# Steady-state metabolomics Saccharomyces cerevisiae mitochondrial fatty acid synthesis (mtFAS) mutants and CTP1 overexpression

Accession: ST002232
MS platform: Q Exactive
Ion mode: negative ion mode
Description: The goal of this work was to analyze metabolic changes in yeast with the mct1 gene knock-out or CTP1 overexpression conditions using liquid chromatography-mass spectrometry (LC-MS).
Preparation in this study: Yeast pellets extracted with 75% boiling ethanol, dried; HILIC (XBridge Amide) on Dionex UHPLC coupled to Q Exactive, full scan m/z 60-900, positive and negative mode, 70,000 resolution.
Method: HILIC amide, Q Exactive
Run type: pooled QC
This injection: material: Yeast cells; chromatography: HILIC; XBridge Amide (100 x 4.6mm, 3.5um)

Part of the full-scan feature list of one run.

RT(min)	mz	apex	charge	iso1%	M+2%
8.46	379.172	1.8e6	-	-	-
8.46	105.020	9.6e5	-	-	-
8.46	199.038	6.9e6	-	-	-
8.46	203.083	1.3e6	-	-	-
8.46	180.073	1.0e6	-	-	-
8.47	179.062	3.0e6	-	-	-
8.47	222.062	2.8e6	1	11	-
8.47	489.001	1.1e6	-	-	-
8.48	486.999	2.3e6	-	-	-
8.48	115.040	1.9e6	-	-	-
8.48	111.009	1.1e6	-	-	-
8.48	81.035	1.1e6	-	-	-
8.48	91.029	1.0e6	-	-	-
8.49	106.041	5.8e6	-	-	-
8.49	72.017	2.9e6	-	-	-
8.49	107.037	2.6e6	-	-	-
8.49	130.041	1.5e6	-	-	-
8.49	121.052	1.5e6	-	-	-
8.49	145.052	1.4e6	-	-	-
8.49	132.057	1.2e6	-	-	-
8.49	180.073	1.1e6	-	-	-
8.49	118.041	1.1e6	-	-	-
8.49	114.028	5.0e6	-	-	-
8.49	162.049	3.3e6	-	-	-
8.49	119.039	1.7e6	-	-	-
8.50	96.960	1.7e6	-	-	-
8.51	75.009	2.5e6	-	-	-
8.51	225.062	1.5e6	-	-	-
8.51	117.929	3.7e6	-	-	-
8.51	359.119	1.8e6	-	-	-
8.51	547.169	1.7e6	-	-	-
8.52	83.014	4.7e6	-	-	-
8.52	107.037	1.2e6	-	-	-
8.52	97.030	3.2e6	1	9	-
8.52	114.934	1.7e6	-	-	-
8.53	73.029	5.7e6	-	-	-
8.53	125.025	5.8e6	-	-	-
8.53	119.039	2.0e6	-	-	-
8.53	417.096	1.9e6	-	-	-
8.53	95.017	1.6e6	-	-	-
8.53	292.167	1.2e6	-	-	-
8.53	81.035	1.1e6	-	-	-
8.54	484.000	1.6e6	-	-	-
8.54	105.020	1.1e6	-	-	-
8.54	207.051	1.1e6	-	-	-
8.54	482.998	9.6e5	-	-	-
8.55	73.029	6.0e6	-	-	-
8.55	401.076	5.1e6	1	15	-
8.55	141.017	1.2e6	-	-	-
8.55	118.051	1.2e6	-	-	-
8.55	269.088	1.1e6	-	-	-
8.56	83.014	4.8e6	-	-	-
8.56	97.030	2.9e6	-	-	-
8.56	179.062	2.5e6	-	-	-
8.56	221.067	1.9e6	-	-	-
8.56	202.083	1.9e6	-	-	-
8.56	481.000	1.3e6	-	-	-
8.56	156.067	4.5e6	-	-	-
8.56	484.998	1.6e6	-	-	-
8.57	145.014	2.2e6	-	-	-
8.57	119.039	1.8e6	-	-	-
8.57	130.041	7.0e6	-	-	-
8.57	83.025	6.8e6	-	-	-
8.57	91.030	6.7e6	-	-	-
8.57	195.051	6.4e6	-	-	-
8.57	134.036	6.3e6	-	-	-
8.57	120.057	6.1e6	-	-	-
8.57	157.052	6.1e6	-	-	-
8.57	148.052	5.5e6	-	-	-
8.57	129.020	5.0e6	1	7	-
8.57	122.036	4.9e6	-	-	-
8.57	99.009	4.8e6	-	-	-
8.57	171.068	4.7e6	-	-	-
8.57	175.061	4.6e6	-	-	-
8.57	98.025	4.5e6	-	-	-
8.57	177.041	4.2e6	-	-	-
8.57	72.993	4.0e6	-	-	-
8.57	124.052	3.9e6	-	-	-
8.57	175.025	3.8e6	-	-	-
8.57	90.010	3.7e6	-	-	-
8.57	193.035	3.7e6	-	-	-
8.57	424.031	3.5e6	-	-	-
8.57	150.067	3.2e6	-	-	-
8.57	133.052	3.1e6	-	-	-
8.57	159.030	2.8e6	-	-	-
8.57	173.047	2.8e6	-	-	-
8.57	92.026	2.7e6	-	-	-
8.57	172.063	2.6e6	-	-	-
8.57	202.073	2.5e6	-	-	-
8.57	189.078	2.5e6	-	-	-
8.57	186.078	2.2e6	-	-	-
8.57	111.020	2.2e6	-	-	-
8.57	125.036	2.2e6	-	-	-
8.57	95.025	2.2e6	-	-	-
8.57	110.036	2.0e6	-	-	-
8.57	93.010	1.9e6	-	-	-
8.57	383.065	1.9e6	-	-	-
8.57	141.020	1.8e6	-	-	-
8.57	201.078	1.8e6	-	-	-
8.57	166.062	1.7e6	-	-	-
